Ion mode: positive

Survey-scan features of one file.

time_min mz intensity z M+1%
18.53 103.964 1.4e1 - -
18.53 118.941 1.1e1 - -
18.53 100.956 1.1e1 - -
18.53 345.815 9.1e0 - -
18.53 187.920 5.1e0 - -
18.55 201.008 1.1e1 - -
18.55 458.745 8.1e0 - -
18.55 263.825 6.1e0 - -
18.55 328.838 5.3e0 - -
18.57 343.821 1.7e1 - -
18.57 443.762 1.6e1 - -
18.57 337.814 1.2e1 - -
18.57 439.764 1.1e1 - -
18.57 236.936 9.9e0 - -
18.57 195.995 7.9e0 - -
18.57 244.882 5.1e0 - -
18.59 155.971 1.6e1 - -
18.60 156.966 2.2e1 - -
18.62 260.881 1.3e1 - -
18.62 126.973 1.1e1 - -
18.62 361.830 6.2e0 - -
18.64 341.811 1.2e1 - -
18.64 445.755 1.0e1 - -
18.64 102.967 8.1e0 - -
18.65 740.509 4.1e0 - -
18.67 265.861 2.0e1 - -
18.67 281.055 1.6e1 - -
18.69 447.772 1.5e1 - -
18.69 116.957 1.0e1 - -
18.69 223.987 9.1e0 - -
18.70 156.973 1.5e1 - -
18.70 291.881 1.5e1 - -
18.70 379.844 1.2e1 - -
18.70 291.820 1.0e1 - -
18.70 299.082 1.0e1 - -
18.70 178.993 7.1e0 - -
18.72 456.738 6.3e0 - -
18.74 272.870 1.2e1 - -
18.76 605.628 8.1e0 - -
18.77 201.010 6.1e0 - -
18.77 213.915 6.1e0 - -
18.79 381.839 1.7e1 - -
18.79 478.703 9.5e0 - -
18.79 100.506 6.1e0 - -
18.79 482.684 6.1e0 - -
18.81 383.842 1.9e1 - -
18.81 340.817 1.6e1 - -
18.81 221.086 1.1e1 - -
18.81 408.765 1.0e1 - -
18.81 108.961 9.1e0 - -
18.82 402.742 8.1e0 - -
18.86 185.987 2.3e1 - -
18.86 285.832 2.0e1 - -
18.86 382.833 1.9e1 - -
18.86 161.968 1.6e1 - -
18.87 300.857 1.6e1 - -
18.87 272.877 1.3e1 - -
18.87 100.971 9.1e0 - -
18.87 179.067 8.1e0 - -
18.89 115.963 2.3e1 - -
18.89 298.860 1.3e1 - -
18.89 109.970 6.1e0 - -
18.91 384.835 1.8e1 - -
18.91 298.090 1.0e1 - -
18.93 342.814 1.7e1 - -
18.93 404.747 8.1e0 - -
18.93 485.741 8.1e0 - -
18.94 159.964 1.9e1 - -
18.94 125.969 1.5e1 - -
18.94 290.819 8.1e0 - -
18.94 494.775 5.1e0 - -
18.96 116.951 2.2e1 - -
18.96 155.005 1.3e1 - -
18.96 103.965 1.2e1 - -
18.96 299.076 7.1e0 - -
18.98 344.820 1.2e1 - -
18.98 148.942 4.1e0 - -
18.99 113.964 2.1e1 - -
18.99 140.955 2.0e1 - -
18.99 118.944 1.1e1 - -
18.99 600.622 6.1e0 - -
18.99 100.507 4.1e0 - -
19.01 125.964 2.4e1 - -
19.01 100.960 1.5e1 - -
19.01 343.814 1.4e1 - -
19.01 241.884 6.1e0 - -
19.03 135.946 1.6e1 - -
19.03 155.971 7.1e0 - -
19.04 163.939 2.0e1 - -
19.04 377.845 1.1e1 - -
19.04 110.980 1.0e1 - -
19.06 178.989 9.1e0 - -
19.06 128.031 7.6e0 - -
19.06 223.993 7.1e0 - -
19.06 253.854 7.1e0 - -
19.06 101.095 7.1e0 - -
19.06 441.753 6.1e0 - -
19.08 112.958 1.2e1 - -
19.08 102.960 9.1e0 - -
19.10 140.950 1.9e1 - -
